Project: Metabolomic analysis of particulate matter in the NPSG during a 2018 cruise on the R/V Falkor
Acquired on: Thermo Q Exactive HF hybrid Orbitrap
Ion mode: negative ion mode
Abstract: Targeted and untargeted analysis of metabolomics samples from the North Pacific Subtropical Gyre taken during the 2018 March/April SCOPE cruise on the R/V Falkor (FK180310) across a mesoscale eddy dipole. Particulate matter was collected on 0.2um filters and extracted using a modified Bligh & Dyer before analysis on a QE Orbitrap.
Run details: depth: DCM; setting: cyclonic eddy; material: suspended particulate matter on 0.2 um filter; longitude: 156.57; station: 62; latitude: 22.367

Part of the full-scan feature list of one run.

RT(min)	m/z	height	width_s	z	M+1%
5.92	365.181	8.6e4	14	-	-
5.94	331.140	1.7e5	116	-	-
5.94	60.958	1.4e5	9	-	-
5.94	150.055	1.3e5	22	-	-
5.95	61.027	2.7e5	61	-	-
5.95	403.198	1.1e5	27	-	-
5.95	185.118	9.9e4	17	-	-
5.95	305.161	9.8e4	20	-	-
5.95	407.193	9.3e4	6	-	-
5.95	122.966	9.2e4	8	-	-
5.97	80.964	3.3e5	115	-	-
5.97	137.940	1.6e5	26	-	-
5.97	283.119	1.4e5	9	-	-
5.97	287.150	1.3e5	28	-	-
5.97	389.218	1.1e5	7	-	-
5.97	206.075	9.6e4	16	-	-
5.98	139.016	4.1e5	18	-	-
5.98	109.005	1.5e5	11	-	-
5.98	60.974	1.3e5	11	-	-
5.98	227.319	1.3e5	6	-	-
5.98	311.169	8.6e4	10	-	-
5.98	211.097	7.9e4	9	-	-
6.00	135.030	1.5e5	22	-	-
6.00	299.114	1.4e5	34	-	-
6.00	213.113	9.8e4	10	-	-
6.00	259.082	8.7e4	10	-	-
6.02	99.044	3.3e5	37	-	-
6.02	122.060	8.3e4	11	-	-
6.02	185.045	7.9e4	9	-	-
6.03	105.045	4.3e5	6	-	-
6.03	121.051	3.7e5	8	-	-
6.03	219.124	3.0e5	94	-	-
6.03	133.051	1.9e5	6	-	-
6.03	95.024	1.8e5	20	-	-
6.03	146.071	1.6e5	7	-	-
6.03	447.224	1.0e5	7	-	-
6.03	183.066	8.1e4	5	-	-
6.05	134.035	3.4e5	6	-	-
6.05	162.067	1.4e5	6	-	-
6.05	84.008	1.4e5	33	-	-
